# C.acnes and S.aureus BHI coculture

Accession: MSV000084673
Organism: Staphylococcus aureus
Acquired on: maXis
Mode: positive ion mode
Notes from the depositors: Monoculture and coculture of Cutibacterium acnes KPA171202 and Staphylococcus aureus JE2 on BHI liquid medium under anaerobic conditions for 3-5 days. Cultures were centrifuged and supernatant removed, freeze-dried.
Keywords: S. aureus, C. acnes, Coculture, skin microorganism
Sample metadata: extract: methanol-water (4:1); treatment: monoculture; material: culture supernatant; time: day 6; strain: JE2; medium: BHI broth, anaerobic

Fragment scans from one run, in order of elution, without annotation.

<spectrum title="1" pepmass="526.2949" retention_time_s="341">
<mass>245.1122 342.1801 197.1640 455.2643 253.0817 225.1598 148.0585 246.1157 427.2662 120.0792 195.1120 472.2897 217.1328 98.0983 229.1552 314.1870 215.1384 456.2595 181.0968 244.1274 254.0832 343.1792 166.0887 187.1066 473.2961 167.1158 298.1368 132.1017 155.0778 247.1178 358.2105 277.1175 428.2704 486.2687 193.0597 397.2082</mass>
<intensity>100 42 28 28 24 21 15 14 12 11 9 9 9 7 7 7 7 6 6 6 5 5 5 5 5 5 5 5 4 4 4 4 4 4 4 4</intensity>
</spectrum>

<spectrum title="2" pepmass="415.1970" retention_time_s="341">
<mass>188.0699 146.0588 183.1129 159.0908 189.0735 170.0594 205.0953 197.1281 144.0790 132.0766 118.0650 136.0770 160.0953</mass>
<intensity>100 22 20 18 11 7 6 5 4 3 2 2 2</intensity>
</spectrum>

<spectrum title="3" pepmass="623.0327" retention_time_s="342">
<mass>623.0322 540.0061 477.9890 558.0156 475.9928 393.9716 455.9881 415.9714 413.9761 541.0109 331.9537 351.9603 289.9418 457.9828 229.1535 478.9851 395.9665 290.9272 291.9376 287.9444 269.9343 333.9501 353.9539 125.9913</mass>
<intensity>100 91 43 35 22 19 18 15 13 12 10 8 7 6 6 5 5 4 4 4 4 4 4 4</intensity>
</spectrum>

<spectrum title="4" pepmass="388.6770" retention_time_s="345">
<mass>203.1019 197.1281 136.0749 340.1492 225.1227 185.0919 198.1299 204.1069 229.1176 159.0747 341.1521 137.0778 312.1534 226.1253 383.1925 119.0486 141.0657 187.0685 294.1439 207.1114 366.1614 106.0484 129.0643 365.1805 348.1530 261.1238 300.1554 257.1106</mass>
<intensity>100 96 76 53 48 12 9 9 7 6 6 6 6 5 5 5 4 4 3 3 3 3 3 3 3 2 2 2</intensity>
</spectrum>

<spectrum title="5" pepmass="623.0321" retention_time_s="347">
<mass>623.0312 540.0048 477.9893 558.0148 230.1138 393.9691 455.9868 475.9933 541.0093 415.9711 229.1538 413.9753 211.1797 331.9537 239.1753 351.9578 337.2234 457.9835 183.1488 213.0857 478.9900 289.9439 559.0213 353.9532 290.9277 287.9474 373.9661 212.1035 402.2392 399.2019 269.9370 217.1341</mass>
<intensity>100 94 37 32 29 20 19 18 12 12 11 10 9 9 7 7 7 7 6 6 5 5 4 4 4 4 4 4 4 4 4 4</intensity>
</spectrum>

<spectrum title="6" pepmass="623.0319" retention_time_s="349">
<mass>540.0048 623.0320 477.9893 558.0153 475.9942 393.9693 455.9868 229.1538 230.1137 415.9728 413.9766 541.0095 331.9534 351.9610 457.9831 289.9427 212.1040 478.9832 353.9554 287.9482 211.1805 329.9579 291.9384 395.9678 239.1741 290.9278</mass>
<intensity>100 99 39 34 23 20 19 16 15 13 12 11 9 8 6 5 5 5 5 4 4 4 4 4 4 4</intensity>
</spectrum>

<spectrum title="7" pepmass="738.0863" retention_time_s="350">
<mass>344.1801 226.1544 583.3214 227.1007 254.1497 638.3482 455.2628 229.1532 244.1302 229.1176 345.1830 584.3286 199.1057 342.1835 296.1998 472.2892 314.1823 230.1156 440.2443 486.2732 169.1335 308.1989 213.1240 456.2651 197.1284 326.1725 217.1310 245.1180 682.3924 639.3535 247.1292 409.2458 120.0832 201.1253 212.0996 343.1869</mass>
<intensity>100 45 40 37 33 23 20 17 17 15 15 15 15 14 9 9 9 9 8 8 8 8 7 7 7 7 7 6 6 6 6 6 5 5 5 4</intensity>
</spectrum>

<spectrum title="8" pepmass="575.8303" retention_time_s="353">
<mass>229.1535 344.1791 227.1009 197.1626 455.2615 342.1785 199.1077 197.0920 183.0742 230.1540 229.1186 225.1561 302.1437 217.1299 198.0935 230.1142 427.2717 345.1835 120.0796 472.2870 574.3130 456.2588 247.1264 98.0945 245.1250 218.1362 244.1256 555.3297 167.1203 197.1295 155.0832 486.2645 189.1242 330.1500 343.1837 358.2087</mass>
<intensity>100 50 37 30 30 29 23 22 21 19 17 15 12 12 11 11 10 10 9 9 8 7 7 7 7 7 6 6 6 6 6 6 6 6 6 5</intensity>
</spectrum>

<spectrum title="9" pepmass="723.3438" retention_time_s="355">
<mass>229.1538 440.2487 212.1018 534.2186 289.1023 230.1564 360.1399 441.2513 647.3011 146.0798 309.1430 343.1974 535.2174 184.1091 230.1124 167.0802 673.2819 526.2139 516.2100 723.3371 423.2220 183.1487 314.1459 261.1069 544.2264 244.1286 361.1443 326.1720 605.2631 332.1521 645.2869 290.1061 419.1919 648.3028 245.1122 718.3390</mass>
<intensity>100 33 29 21 21 15 15 10 8 8 6 5 5 5 5 5 5 4 4 4 4 4 3 3 3 3 3 3 3 3 3 3 3 2 2 2</intensity>
</spectrum>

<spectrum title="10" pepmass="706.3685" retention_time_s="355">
<mass>230.1133 411.2233 383.2289 365.2184 337.2211 594.3262 609.3390 412.2253 312.1554 231.1174 574.2877 213.0870 229.1558 245.1164 384.2323 610.3430 136.0761 581.3430 595.3272 366.2204 399.2019 338.2286 252.1333 332.1423 575.2863 294.1455 183.1480 217.1326 244.1302 408.1913 546.2924 512.2822 185.1629 344.1775 232.1166 133.0614</mass>
<intensity>100 40 27 23 20 16 14 11 11 10 10 9 7 6 6 6 6 6 5 5 5 5 5 5 3 3 3 3 3 2 2 2 2 2 2 2</intensity>
</spectrum>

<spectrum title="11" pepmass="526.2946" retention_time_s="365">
<mass>245.1133 342.1804 455.2639 197.1640 427.2711 225.1599 472.2903 456.2678 246.1179 120.0792 217.1331 343.1845 314.1849 355.1626 98.0950 358.2104 227.1029 209.0915 195.1129 198.1651 486.2752 148.0610 322.2119 229.1568 167.1166 428.2780 169.1691 242.1488 473.2903 359.2134 126.0536 215.1405 225.0673 261.1623</mass>
<intensity>100 41 32 25 14 13 12 11 11 9 6 6 6 6 6 5 5 5 4 4 4 4 4 3 3 3 3 3 3 3 3 2 2 2</intensity>
</spectrum>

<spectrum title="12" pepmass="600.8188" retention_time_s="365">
<mass>383.2283 229.1547 245.1368 411.2235 384.2332 286.1740 211.1427 217.1340 183.1479 312.1559 230.1566 399.2005 136.0759 326.2052 247.1177 275.1145 273.1339 155.0816 261.1202 263.1394 266.1490 294.1454 284.1623 360.1912 530.2952 246.1370 372.1621 230.1131 412.2312 185.1655 244.1285 574.2841 120.0804 337.2242 531.2933 287.1795</mass>
<intensity>100 84 41 30 26 25 24 24 20 19 15 14 14 13 13 13 13 11 9 9 9 8 8 8 8 8 7 7 7 5 5 5 5 5 5 5</intensity>
</spectrum>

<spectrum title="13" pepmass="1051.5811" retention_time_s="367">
<mass>827.4298 583.3235 828.4328 584.3259 807.4758 455.2651 245.1136 1051.5858 342.1808 225.1593 808.4792 373.1725 829.4377 555.3283 322.2118 456.2682 427.2682 472.2917 355.1619 679.4150 585.3245 343.1817 680.4168 566.3275 197.1643 356.1456 810.4076 229.1525 246.1200 226.1630 556.3334 486.2635 696.4511 323.2147 344.1862 809.4927</mass>
<intensity>100 98 47 33 28 28 25 17 14 13 13 12 12 10 9 8 7 7 7 6 5 4 4 4 4 4 4 4 3 3 3 3 3 3 3 2</intensity>
</spectrum>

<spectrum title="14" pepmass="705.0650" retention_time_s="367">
<mass>245.1123 583.3237 226.1549 254.1494 455.2644 584.3299 229.1543 342.1831 638.3495 246.1149 230.1140 244.1291 308.1944 296.1949 409.2449 620.3437 639.3510 227.1026 537.3026 473.2932 120.0811 227.1588 472.2894 427.2714 332.1460 555.3294 519.2919 391.2328 314.1850 230.1575 211.1403 203.1019 343.1763 215.1376 148.0577 410.2414</mass>
<intensity>100 30 29 19 17 14 13 13 12 11 10 10 9 8 8 7 7 6 6 5 5 5 5 5 5 5 4 4 4 4 4 4 4 4 4 4</intensity>
</spectrum>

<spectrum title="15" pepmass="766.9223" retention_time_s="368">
<mass>344.1809 508.2758 409.2087 583.3229 607.3431 509.2790 381.2126 227.1019 584.3269 345.1860 455.2636 480.2806 410.2103 310.1396 608.3492 244.1289 169.1331 199.1060 229.1535 342.1784 682.3958 296.1986 585.3278 456.2713 360.1887 292.1287 472.2938 382.2119 229.1176 481.2823 555.3297 395.2630 245.1244 510.2856 523.2579 326.1691</mass>
<intensity>100 90 78 61 35 33 32 27 23 18 17 17 17 15 13 11 11 10 9 8 8 7 6 6 6 6 6 6 6 6 6 5 5 5 5 5</intensity>
</spectrum>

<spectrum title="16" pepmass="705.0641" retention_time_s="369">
<mass>245.1134 226.1532 583.3214 229.1539 254.1502 342.1771 584.3234 455.2639 246.1161 638.3503 244.1287 472.2948 230.1146 314.1850 308.1960 355.1611 197.1319 296.1927 343.1881 169.1348 148.0619 555.3212 427.2719 409.2451 519.2905 682.3811 280.2025 187.1066 358.2050 486.2704 351.2027 365.2190 620.3381 537.3044 227.1562 391.2293</mass>
<intensity>100 23 21 15 12 12 10 10 9 9 7 6 5 5 5 4 4 4 4 4 4 4 3 3 3 3 3 3 3 3 3 3 3 3 3 3</intensity>
</spectrum>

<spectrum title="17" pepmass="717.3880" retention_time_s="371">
<mass>245.1129 409.2070 583.3221 508.2764 381.2121 310.1374 584.3275 410.2123 480.2827 509.2791 607.3438 455.2609 229.1533 246.1165 169.1338 342.1804 244.1299 296.1981 197.1267 682.3906 555.3278 268.2009 486.2674 292.1284 608.3515 382.2126 230.1149 472.2966 355.1601 311.1396 427.2700 456.2651 440.2498 510.2791 148.0604 212.1044</mass>
<intensity>100 48 47 46 19 14 13 13 13 12 12 12 11 10 8 8 8 7 6 6 5 5 5 4 4 4 4 4 4 4 4 4 4 3 3 3</intensity>
</spectrum>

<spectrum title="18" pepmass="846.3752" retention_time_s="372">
<mass>670.3385 245.1131 229.1545 234.1091 244.1301 693.2404 216.0964 230.1136 671.3491 757.3731 595.2754 217.0828 843.4194 383.2300 215.1376 228.1350 576.1646 326.1656 437.2048 675.2396 360.1931 440.2468 551.2810 384.2312 344.1846 653.3126 694.2564 478.1892 329.1788 583.3243 324.1623 837.4050 584.3242 844.4209 437.2395 345.1831</mass>
<intensity>100 66 57 47 43 41 39 34 32 32 30 28 28 27 22 21 21 21 20 19 17 17 17 17 17 16 16 16 15 15 15 14 14 13 13 12</intensity>
</spectrum>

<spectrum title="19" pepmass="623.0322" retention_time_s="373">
<mass>623.0306 540.0051 477.9886 558.0164 475.9919 393.9710 455.9871 415.9716 413.9754 541.0081 331.9540 351.9592 457.9810 289.9431 353.9549 290.9272 478.9866 395.9660 269.9381 287.9470 329.9571 391.9750</mass>
<intensity>100 99 41 35 23 23 21 17 15 13 11 8 7 6 5 5 5 4 4 4 4 4</intensity>
</spectrum>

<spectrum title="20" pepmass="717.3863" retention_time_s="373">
<mass>245.1127 583.3226 508.2747 409.2068 584.3257 229.1546 246.1159 381.2126 455.2629 509.2791 607.3478 310.1396 410.2100 169.1348 244.1296 342.1808 197.1288 480.2824 555.3260 296.1950 608.3427 427.2686 472.2928 682.3901 268.2013 585.3284 355.1638 486.2681 440.2453 242.1516 230.1127 120.0801 356.1670 382.2102 226.1544 456.2605</mass>
<intensity>100 43 43 34 15 15 13 13 13 11 11 10 10 9 9 8 7 6 6 6 6 6 5 5 5 4 4 4 4 4 3 3 3 3 3 3</intensity>
</spectrum>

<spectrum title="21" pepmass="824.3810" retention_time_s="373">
<mass>229.1544 491.1772 440.2497 534.2197 562.2131 212.1021 647.3061 473.1653 492.1793 441.2555 230.1589 288.1183 274.0936 245.1139 516.2059 217.0839 376.1464 344.1841 213.0855 648.3016 215.1378 563.2236 535.2193 247.1064 619.3105 544.2021 445.1707 230.1133 419.1920 244.1305 474.1676 343.1984 227.1007 275.0986 309.1527 263.1382</mass>
<intensity>100 52 50 24 23 19 16 16 14 13 13 11 9 9 8 7 7 6 6 6 6 6 6 6 5 5 5 5 5 5 5 5 5 5 4 4</intensity>
</spectrum>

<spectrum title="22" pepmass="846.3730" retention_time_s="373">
<mass>670.3398 234.1084 229.1539 671.3448 693.2471 595.2754 244.1272 245.1140 757.3776 324.1563 217.0797 383.2255 227.1000 344.1773 594.1842 551.2781 653.3187 437.2392 638.3259 230.1112 843.4310 478.1936 437.2032 596.2772 675.2476 806.3438 758.3836 329.1831 524.2722 216.0958 583.3181 169.1357 296.1209 228.1355 708.3464 665.2507</mass>
<intensity>100 59 50 43 41 38 33 33 29 27 25 25 20 18 18 17 16 16 15 15 14 14 14 13 13 13 13 13 13 13 12 12 12 11 11 10</intensity>
</spectrum>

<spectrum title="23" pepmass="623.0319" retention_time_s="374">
<mass>540.0052 623.0314 477.9883 558.0173 475.9930 393.9692 455.9863 413.9775 415.9716 331.9529 541.0085 351.9610 289.9423 457.9825 290.9275 287.9477 478.9897 353.9545 559.0203 329.9574 269.9367 373.9642 292.9258</mass>
<intensity>100 91 37 33 24 23 20 16 14 13 12 9 8 6 5 5 5 4 4 4 4 4 4</intensity>
</spectrum>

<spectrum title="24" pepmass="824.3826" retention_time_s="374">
<mass>229.1548 440.2489 491.1794 562.2112 534.2225 212.1016 473.1676 230.1579 647.3044 563.2167 244.1285 274.0921 441.2526 492.1786 376.1524 230.1119 288.1181 344.1819 535.2232 215.1400 437.2052 516.2053 358.1391 474.1638 348.1549 553.3363 718.3420 445.1741 314.1481 343.1964 648.3054 247.1072 245.1093 217.0809 619.3102 227.1009</mass>
<intensity>100 60 51 28 22 22 16 16 15 13 12 11 11 11 11 10 10 10 9 9 8 8 8 7 7 6 6 6 6 6 5 5 5 5 5 5</intensity>
</spectrum>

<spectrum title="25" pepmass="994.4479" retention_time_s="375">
<mass>376.1852 261.1229 619.2723 377.1898 591.2770 506.1868 233.1268 620.2734 994.4561 262.1269 244.1271 359.1216 279.1330 229.1515 879.3901 489.2659 344.1866 461.1745 230.1185 574.2610 460.1801 245.1131 427.1776 716.3266 478.2032 592.2826 263.1347 601.2571 250.1212 522.2519 276.1303 440.2513 244.0962 383.2270 472.2071 488.1775</mass>
<intensity>100 75 66 34 31 29 28 24 22 18 17 17 17 17 15 15 11 11 11 10 10 10 9 9 8 8 8 8 7 7 7 7 7 7 7 7</intensity>
</spectrum>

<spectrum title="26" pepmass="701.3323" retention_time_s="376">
<mass>229.1543 316.1132 440.2493 245.0766 245.1114 212.1027 534.2214 288.1189 647.3069 230.1590 230.1134 244.1314 227.0676 516.2119 482.1859 309.1476 535.2313 629.2513 413.1691 474.2881 619.3087 441.2571 648.2993 185.0933 167.0810 246.0824 215.1389 583.3229 183.1487 332.1520 344.1812 314.1483 638.3477 343.1917 304.1723 213.1012</mass>
<intensity>100 30 22 22 22 20 17 15 13 11 9 8 8 8 6 6 5 5 5 5 5 5 4 4 4 4 4 4 4 4 4 4 4 3 3 3</intensity>
</spectrum>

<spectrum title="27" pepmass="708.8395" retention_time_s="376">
<mass>229.1545 440.2509 241.0809 245.1146 259.0934 330.1279 212.1013 230.1138 302.1359 230.1579 244.1316 534.2162 647.3019 167.0799 516.2164 452.1848 242.0827 535.2237 441.2564 583.3210 309.1494 183.1497 260.0929 136.0753 185.0939 213.1031 419.1894 648.2999 314.1442 203.1042 629.2833 707.3250 423.2265 331.1328 316.1152 619.3013</mass>
<intensity>100 38 37 25 24 23 18 18 17 16 15 15 11 11 10 9 9 8 8 7 7 6 6 6 5 5 4 4 4 4 4 4 4 4 4 4</intensity>
</spectrum>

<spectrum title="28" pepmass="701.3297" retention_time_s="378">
<mass>229.1544 440.2488 316.1154 534.2197 212.1016 288.1169 245.0765 230.1554 647.2977 230.1124 185.0911 227.0658 245.1130 648.3051 441.2492 244.1298 167.0802 629.2593 535.2167 516.2033 314.1498 246.0798 195.0752 343.1973 498.2012 482.1843 217.1156 183.1505 226.1516 213.0874 120.0782 342.1754 284.1219 470.2016 701.3231 317.1204</mass>
<intensity>100 30 24 23 19 18 16 14 12 11 10 8 8 7 7 6 6 6 6 5 5 5 5 5 4 4 4 4 4 4 4 4 3 3 3 3</intensity>
</spectrum>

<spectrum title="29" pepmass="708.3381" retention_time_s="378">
<mass>229.1545 241.0815 440.2508 330.1295 212.1040 259.0931 230.1134 245.1148 302.1327 534.2228 647.3024 244.1301 343.1985 583.3206 452.1878 230.1600 419.1922 331.1384 708.3350 314.1508 309.1508 706.3371 406.1997 622.0323 227.1052 203.1008 316.1148 187.0718 643.2665 326.1691 245.0807 629.3148 187.1060 126.0517 247.1197 185.0988</mass>
<intensity>100 38 33 28 22 18 17 15 14 14 12 10 9 8 8 8 6 6 6 6 6 6 5 5 5 5 5 5 5 5 4 4 4 4 4 4</intensity>
</spectrum>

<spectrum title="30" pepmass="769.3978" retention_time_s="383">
<mass>229.1550 442.1821 329.0975 244.1298 245.1234 443.1862 227.0987 406.1934 230.1572 344.1763 212.1047 541.2467 407.2018 102.0554 583.3273 197.1284 268.1304 360.1909 215.1453 199.1087 440.2573 330.0973 229.1191 226.1174 211.1454 284.1438 136.0740 231.0940 414.1839 223.0695 638.3499 230.1211 285.1566 409.2071 225.1260 534.2146</mass>
<intensity>100 50 47 21 19 17 13 12 10 10 9 9 9 9 8 8 7 7 7 7 6 6 6 6 5 5 5 5 5 5 5 5 5 5 5 5</intensity>
</spectrum>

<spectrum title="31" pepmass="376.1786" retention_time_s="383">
<mass>170.0604 171.0641 120.0810 215.0836 286.1458 186.0869 172.0687 316.1501 141.1038 201.0755 211.1084 270.1520 130.0622 240.1375 169.0754 102.0542 185.0861 228.1028 169.0976 175.0844 216.0947 199.0866 184.0665 230.0845 242.1516 227.1087 256.1190 107.0470 126.0867 210.0970 158.0806 271.1313 258.1533 146.0937 330.1598 226.1135</mass>
<intensity>100 23 15 15 15 13 11 11 9 8 8 8 7 7 7 6 6 6 5 5 5 5 5 4 4 4 4 4 4 4 4 4 4 4 4 4</intensity>
</spectrum>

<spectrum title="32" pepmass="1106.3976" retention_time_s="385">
<mass>1106.3976 344.1785 229.1557 583.3257 244.1335 245.1111 1008.4309 215.1401 892.3392 1009.4236 827.4244 906.2756 989.3076 227.1020 891.3345 693.2650 594.3176 376.1827 406.2040 873.3176 723.3554 592.2330 340.1752 393.1080 186.0768 286.1760 744.2900 230.1594 990.3399 147.0776 455.2776 638.3020 860.2654 693.3007 644.2157 373.1628</mass>
<intensity>100 60 35 29 28 26 22 19 17 17 16 15 15 15 13 13 13 13 12 12 12 12 11 11 10 10 10 10 10 10 10 10 10 10 9 9</intensity>
</spectrum>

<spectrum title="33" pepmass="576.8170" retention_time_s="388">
<mass>227.1060 245.1177 342.1830 455.2678 229.1532 229.1181 344.1786 199.1072 120.0804 244.1266 217.1290 427.2706 315.0582 197.1635 326.1702 472.2892 170.0591 245.0773 225.1570 227.1403 335.1610 284.1213 255.1125 231.0782 425.2129 575.3138 186.1188 358.2134 566.2994 397.1999 187.1037 246.1203 226.0844 324.2273 486.2690 101.0696</mass>
<intensity>100 95 89 76 74 65 62 54 54 47 45 37 30 30 28 27 27 26 25 25 22 21 20 20 20 20 18 18 18 17 17 17 17 17 17 17</intensity>
</spectrum>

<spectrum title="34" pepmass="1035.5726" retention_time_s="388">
<mass>245.1130 583.3187 827.4291 638.3551 344.1813 1032.6119 507.2388 246.1179 828.4392 373.1740 283.1073 455.2621 584.3179 244.1301 356.1596 409.2437 383.2205 848.4382 331.1561 255.1151 829.4356 229.1572 230.1179 384.2264 440.2505 585.3251 511.2483 639.3479 624.3657 527.2706 528.2966 505.2172 628.3567 217.1163 537.3036 640.3572</mass>
<intensity>100 33 28 18 16 14 14 13 13 9 9 9 9 8 7 7 6 6 6 6 6 6 5 5 5 5 5 5 5 5 5 5 5 5 5 5</intensity>
</spectrum>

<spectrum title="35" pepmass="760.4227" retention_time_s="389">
<mass>244.1290 293.1860 321.1814 418.2292 147.0771 245.1307 265.1910 229.1549 517.2974 322.1856 227.1042 294.1877 344.1792 180.1019 419.2285 489.3042 255.1112 518.3010 226.1217 406.1930 182.1164 215.1395 229.1155 217.1357 283.1033 247.1261</mass>
<intensity>100 36 33 20 11 11 9 8 8 8 6 6 5 5 5 4 3 3 3 3 3 2 2 2 2 2</intensity>
</spectrum>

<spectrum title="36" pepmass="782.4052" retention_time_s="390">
<mass>782.4009 654.3404 229.1550 230.1126 244.1296 226.1180 737.3721 655.3469 765.3799 343.1484 344.1820 214.1040 406.1912 511.2877 245.1124 455.2609 766.3979 197.1282 264.1375 267.1360 217.1310 738.3929 329.1826 212.1017 583.3168 169.1335 215.1376 201.1190 245.0853 255.1075 263.1451 656.3562 410.2432 241.0869 129.1002 407.1935</mass>
<intensity>100 11 8 8 7 5 5 5 4 4 4 4 3 3 3 3 3 3 3 3 2 2 2 2 2 2 2 2 2 2 2 2 2 2 2 2</intensity>
</spectrum>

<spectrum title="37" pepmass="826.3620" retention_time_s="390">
<mass>300.1566 312.1544 244.1278 344.1817 229.1542 201.1241 399.2251 428.1418 429.2349 187.0736 330.1686 728.3827 229.1166 826.3525 313.1563 527.2102 272.1575 255.1113 301.1602 266.1463 199.1035 371.2301 245.1272 227.1038 243.1309 729.3895 400.2219 528.2064 230.1141 299.0993 185.1660 213.0831 824.3724 202.1293 597.2824 256.1192</mass>
<intensity>100 69 35 34 32 31 30 30 27 26 26 23 19 17 16 16 15 14 14 12 12 11 11 11 10 10 9 9 8 8 8 8 8 7 7 7</intensity>
</spectrum>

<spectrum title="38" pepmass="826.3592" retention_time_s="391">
<mass>300.1546 312.1553 428.1430 429.2343 399.2214 330.1654 229.1544 244.1268 728.3875 344.1817 245.1151 187.0714 201.1218 826.3589 229.1161 528.2650 215.1400 272.1579 527.2094 729.3946 227.1037 429.1971 400.2258 410.1361 299.1035 169.1360 301.1531 297.1424 542.3231 294.1402 440.2561 331.1730 371.2345 266.1508 213.1581 298.1388</mass>
<intensity>100 66 47 40 38 37 31 30 28 27 24 22 21 20 18 17 16 14 14 14 14 12 12 12 11 11 11 11 11 10 10 10 9 9 9 9</intensity>
</spectrum>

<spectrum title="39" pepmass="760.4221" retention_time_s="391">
<mass>244.1297 293.1852 321.1824 245.1316 418.2372 229.1543 344.1804 322.1832 265.1894 227.1020 147.0758 517.3096 217.1329 345.1826 420.2425 294.1884 230.1133 183.1476 258.1103 533.2177 215.1418 184.1129 201.1180 368.1817 489.3016 415.2441 382.1806 309.1509 212.1015 199.1090 419.2326 195.1166 326.1711 271.1464 275.1800 471.2334</mass>
<intensity>100 52 41 19 16 14 12 12 11 11 9 8 7 7 6 5 5 5 5 4 4 4 4 4 4 4 4 4 3 3 3 3 3 3 3 3</intensity>
</spectrum>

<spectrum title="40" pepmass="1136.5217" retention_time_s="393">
<mass>1136.5250 923.4150 825.4404 397.2106 924.4146 284.1223 826.4388 610.3266 496.2767 709.3886 710.3953 1038.5447 625.3186 244.1298 626.3251 925.4166 245.1124 497.2401 398.2079 527.2077 583.3259 344.1807 1039.5430 229.1549 214.1154 827.4306 838.4409 468.2823 694.3308 440.2600 230.1139 890.4680 584.3179 640.2951 611.3400 828.4366</mass>
<intensity>100 84 57 54 45 34 26 26 24 23 21 20 17 17 16 15 14 13 13 13 12 11 11 11 10 9 9 9 9 8 8 8 8 8 8 7</intensity>
</spectrum>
